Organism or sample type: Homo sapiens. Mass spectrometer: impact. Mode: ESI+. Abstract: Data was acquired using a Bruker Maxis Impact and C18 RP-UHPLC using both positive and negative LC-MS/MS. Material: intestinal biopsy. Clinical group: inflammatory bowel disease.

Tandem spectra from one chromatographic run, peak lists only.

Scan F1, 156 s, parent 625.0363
mz	393.9717	455.9878	475.9947	477.9912	540.0074	558.0184	622.0308	623.0341
Rel. Int.	0.023	0.020	0.025	0.042	0.112	0.037	1.000	0.175

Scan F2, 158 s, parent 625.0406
mz	393.9721	455.9877	475.9943	477.9906	540.0076	558.0178	622.0306	623.0334
Rel. Int.	0.029	0.024	0.030	0.049	0.120	0.044	1.000	0.182

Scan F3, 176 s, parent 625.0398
mz	393.9722	455.9877	475.9949	477.9900	540.0068	558.0178	622.0301	623.0332
Rel. Int.	0.023	0.021	0.026	0.043	0.107	0.039	1.000	0.180

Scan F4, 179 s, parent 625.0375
mz	393.9718	475.9946	477.9911	540.0072	558.0181	622.0302	623.0328
Rel. Int.	0.024	0.025	0.040	0.107	0.040	1.000	0.180

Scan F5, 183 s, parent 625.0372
mz	393.9715	475.9958	477.9900	540.0070	558.0173	622.0306	623.0331
Rel. Int.	0.022	0.026	0.042	0.115	0.039	1.000	0.179

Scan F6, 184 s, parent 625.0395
mz	393.9721	455.9887	475.9951	477.9902	540.0080	558.0195	622.0308	623.0339
Rel. Int.	0.025	0.022	0.031	0.050	0.123	0.043	1.000	0.181

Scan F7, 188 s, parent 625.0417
mz	393.9713	475.9953	477.9913	540.0073	558.0180	622.0306	623.0338
Rel. Int.	0.023	0.027	0.040	0.116	0.037	1.000	0.180

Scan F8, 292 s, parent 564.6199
mz	73.0296	80.0559	89.0610	102.0688	124.0820	133.0868	144.0780	146.0935	177.1136	188.1033
Rel. Int.	0.216	0.278	0.646	0.523	0.543	1.000	0.267	0.311	0.464	0.128

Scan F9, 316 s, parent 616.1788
mz	393.9688	475.9933	477.9880	540.0068	557.1646	558.0195	558.1725	559.1761	614.1865	616.1784
Rel. Int.	0.027	0.039	0.037	0.107	0.335	0.058	0.097	0.033	0.055	1.000

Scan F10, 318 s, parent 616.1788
mz	477.9896	498.1508	540.0063	555.1674	557.1660	558.0143	558.1680	559.1703	614.1846	616.1789
Rel. Int.	0.016	0.015	0.029	0.028	0.354	0.015	0.127	0.022	0.068	1.000

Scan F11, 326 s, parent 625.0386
mz	393.9724	455.9893	475.9948	477.9904	540.0072	558.0180	622.0308	623.0341
Rel. Int.	0.027	0.022	0.029	0.044	0.119	0.046	1.000	0.171

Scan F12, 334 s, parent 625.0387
mz	393.9721	455.9884	475.9953	477.9919	540.0076	558.0180	622.0308	623.0331
Rel. Int.	0.022	0.020	0.026	0.045	0.115	0.040	1.000	0.176

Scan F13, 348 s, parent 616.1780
mz	393.9713	455.9905	475.9926	477.9921	540.0044	557.1626	558.0239	558.1682	614.1805	616.1774
Rel. Int.	0.099	0.087	0.099	0.121	0.335	0.342	0.083	0.180	0.099	1.000

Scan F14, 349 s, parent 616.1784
mz	393.9734	455.9860	475.9920	477.9915	540.0073	557.1647	558.0140	558.1659	614.1866	616.1795
Rel. Int.	0.098	0.076	0.082	0.133	0.224	0.275	0.144	0.154	0.084	1.000

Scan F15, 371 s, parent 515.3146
mz	104.1073	146.9825	184.0746	313.2757	459.2492	460.2556	478.3297	479.3337	485.7752	515.3100
Rel. Int.	0.351	0.146	0.059	0.169	1.000	0.147	0.102	0.049	0.049	0.046

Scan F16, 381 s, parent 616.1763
mz	331.9558	373.9632	475.9962	477.9849	540.0050	557.1603	558.0055	558.1693	614.1727	616.1774
Rel. Int.	0.078	0.082	0.136	0.231	0.266	0.415	0.136	0.120	0.101	1.000

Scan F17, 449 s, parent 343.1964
mz	121.0148	137.0079	211.0694	341.3068	343.1952
Rel. Int.	0.043	0.039	0.043	0.078	1.000

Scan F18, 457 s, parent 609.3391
mz	609.3412
Rel. Int.	1.000

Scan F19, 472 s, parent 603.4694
mz	144.0784	177.1274	207.1010	263.1646	321.2099	322.2137	339.2209	340.2247	341.2279	357.2299
Rel. Int.	0.043	0.119	0.088	0.057	0.314	0.062	1.000	0.177	0.055	0.125

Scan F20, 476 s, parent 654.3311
mz	337.0254	393.0883	525.1820	526.1863	581.2437	582.2477	583.2501	637.3066	638.3104	639.3141
Rel. Int.	0.089	0.195	0.193	0.052	1.000	0.319	0.061	0.781	0.305	0.064

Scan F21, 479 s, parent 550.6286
mz	376.3919	495.2505	550.6294
Rel. Int.	0.087	0.048	1.000

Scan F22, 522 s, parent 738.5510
mz	738.4427	738.5496
Rel. Int.	0.014	1.000

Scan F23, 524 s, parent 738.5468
mz	184.0721	738.5505
Rel. Int.	0.041	1.000

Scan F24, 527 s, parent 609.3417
mz	133.0879	177.1086	607.3301	609.3422
Rel. Int.	0.034	0.022	0.048	1.000

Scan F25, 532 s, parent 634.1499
mz	223.0673	301.0528	356.0734	357.0705	358.0694	373.1040	525.1811	581.2414	634.1537
Rel. Int.	0.083	0.082	0.099	0.119	0.153	0.102	0.104	0.243	1.000

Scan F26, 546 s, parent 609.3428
mz	177.1149	607.3218	609.3416
Rel. Int.	0.007	0.021	1.000

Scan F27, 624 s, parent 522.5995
mz	264.2698	265.2691	522.6010
Rel. Int.	0.148	0.069	1.000

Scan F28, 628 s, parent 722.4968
mz	495.2697	496.2705	551.3285	552.3364	607.3945	608.3939	663.4604	664.4597	685.4393	686.4425
Rel. Int.	0.113	0.043	0.162	0.047	0.091	0.064	0.098	0.058	1.000	0.308

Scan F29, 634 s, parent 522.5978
mz	264.2703	522.6005
Rel. Int.	0.130	1.000

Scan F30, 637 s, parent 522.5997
mz	264.2703	265.2717	522.5983
Rel. Int.	0.141	0.040	1.000

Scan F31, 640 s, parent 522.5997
mz	250.2543	264.2686	265.2706	282.2796	522.6003
Rel. Int.	0.050	0.091	0.043	0.040	1.000

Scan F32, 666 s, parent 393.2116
mz	90.9782	158.9567	391.2094	393.2122
Rel. Int.	0.048	0.052	0.266	1.000

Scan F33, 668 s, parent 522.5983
mz	270.3159	522.6013
Rel. Int.	0.037	1.000

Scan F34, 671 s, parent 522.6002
mz	522.2692	522.6002	522.7700
Rel. Int.	0.059	1.000	0.076

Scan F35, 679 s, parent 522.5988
mz	270.3185	298.3484	522.5980
Rel. Int.	0.057	0.050	1.000

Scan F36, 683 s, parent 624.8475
mz	455.9903	477.9910	540.0066	558.0164	622.0305	623.0336
Rel. Int.	0.026	0.046	0.102	0.048	1.000	0.177

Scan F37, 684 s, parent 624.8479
mz	226.9523	415.9708	475.9903	477.9921	540.0057	558.0170	622.0300	623.0349
Rel. Int.	0.021	0.022	0.033	0.034	0.109	0.046	1.000	0.174

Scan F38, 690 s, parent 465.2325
mz	80.9491	90.9778	158.9658	462.2322	463.2182	463.3044	465.2328
Rel. Int.	0.062	0.055	0.199	0.074	0.104	0.064	1.000

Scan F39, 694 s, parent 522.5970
mz	158.9654	270.3172	522.5983
Rel. Int.	0.037	0.047	1.000

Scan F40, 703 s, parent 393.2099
mz	90.9772	132.9883	391.2076	393.2099
Rel. Int.	0.062	0.053	0.304	1.000

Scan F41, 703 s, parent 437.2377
mz	107.9657	435.1818	435.2216	437.2381
Rel. Int.	0.047	0.060	0.171	1.000

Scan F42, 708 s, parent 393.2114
mz	90.9753	158.9623	391.2086	393.2113
Rel. Int.	0.047	0.079	0.364	1.000

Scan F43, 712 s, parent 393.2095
mz	90.9759	158.9633	226.9534	391.2139	393.2121
Rel. Int.	0.053	0.060	0.048	0.261	1.000

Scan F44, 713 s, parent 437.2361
mz	299.1207	435.2215	437.2371
Rel. Int.	0.045	0.112	1.000

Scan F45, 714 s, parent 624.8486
mz	158.9646	216.9218	226.9505	475.9996	477.9944	540.0067	541.0090	558.0178	622.0295	623.0319
Rel. Int.	0.034	0.035	0.022	0.026	0.033	0.119	0.021	0.044	1.000	0.164

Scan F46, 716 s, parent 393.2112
mz	90.9766	158.9646	391.2060	393.2105
Rel. Int.	0.066	0.062	0.375	1.000

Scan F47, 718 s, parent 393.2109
mz	391.2113	393.2104
Rel. Int.	0.307	1.000

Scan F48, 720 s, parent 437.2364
mz	82.9456	435.2226	437.2372
Rel. Int.	0.040	0.177	1.000

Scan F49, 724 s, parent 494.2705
mz	158.9641	463.2246	494.2703
Rel. Int.	0.070	0.046	1.000

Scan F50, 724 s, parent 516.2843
mz	80.9480	133.0889	450.2431	516.2845
Rel. Int.	0.028	0.045	0.047	1.000

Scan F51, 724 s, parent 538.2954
mz	82.9454	144.0775	166.0918	264.2681	282.2822	472.2604	472.7586	536.2835	536.6189	538.2979
Rel. Int.	0.028	0.028	0.022	0.066	0.072	0.025	0.033	0.027	0.062	1.000

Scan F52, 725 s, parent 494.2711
mz	90.9773	437.2343	494.2708
Rel. Int.	0.023	0.041	1.000

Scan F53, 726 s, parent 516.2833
mz	133.0863	144.0765	177.1104	450.2410	513.6184	516.2830
Rel. Int.	0.028	0.017	0.031	0.017	0.020	1.000

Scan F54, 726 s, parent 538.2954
mz	89.0607	133.0865	144.0777	166.0904	264.2687	282.2808	472.2542	536.2944	536.6158	538.2970
Rel. Int.	0.016	0.035	0.018	0.015	0.029	0.037	0.020	0.023	0.033	1.000

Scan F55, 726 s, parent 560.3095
mz	89.0605	133.0887	144.0779	177.1122	494.2721	494.7751	537.2845	537.6179	537.9521	560.3102
Rel. Int.	0.013	0.016	0.013	0.011	0.044	0.016	0.014	0.012	0.014	1.000

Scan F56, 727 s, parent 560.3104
mz	133.0862	177.1123	494.2699	494.7693	537.2928	537.6231	537.9552	557.2956	557.6442	560.3102
Rel. Int.	0.029	0.019	0.033	0.014	0.032	0.042	0.014	0.019	0.016	1.000

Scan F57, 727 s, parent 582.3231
mz	133.0865	166.0882	177.1136	516.2819	516.7853	537.2919	537.6255	580.3143	580.6495	582.3232
Rel. Int.	0.025	0.012	0.017	0.044	0.012	0.041	0.028	0.034	0.025	1.000

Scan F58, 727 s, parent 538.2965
mz	89.0604	133.0865	144.0783	177.1096	264.2715	282.2807	472.2647	513.6180	536.2862	538.2980
Rel. Int.	0.043	0.031	0.046	0.031	0.039	0.024	0.030	0.028	0.026	1.000

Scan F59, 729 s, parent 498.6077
mz	89.0604	90.9775	133.0864	144.0793	158.9654	166.0900	184.0738	226.9530	465.2426	498.6073
Rel. Int.	0.040	0.054	0.087	0.048	0.093	0.057	0.072	0.076	0.038	1.000

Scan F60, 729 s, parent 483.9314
mz	133.0878	166.0913	177.1138	340.2958	449.2433	450.2433	481.2635	482.2693	483.9328
Rel. Int.	0.151	0.097	0.128	0.078	0.068	0.126	0.701	0.104	1.000

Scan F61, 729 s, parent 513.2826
mz	89.0609	133.0868	144.0754	158.9642	166.0924	221.1373	226.9560	510.2716	511.2870	513.2829
Rel. Int.	0.075	0.078	0.095	0.103	0.050	0.052	0.050	0.049	0.072	1.000

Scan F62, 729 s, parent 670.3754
mz	144.0766	601.3314	632.8528	633.1040	645.3600	645.6970	646.0314	651.1101	654.8636	670.3745
Rel. Int.	0.321	0.337	0.283	0.297	0.732	0.724	0.339	0.264	0.280	1.000

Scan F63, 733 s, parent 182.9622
mz	72.9383	97.9704	112.9553	113.9638	116.9724	118.9427	126.9689	128.9390	148.9627	158.9582
Rel. Int.	0.203	0.221	0.230	0.378	0.581	0.449	0.414	0.223	1.000	0.293
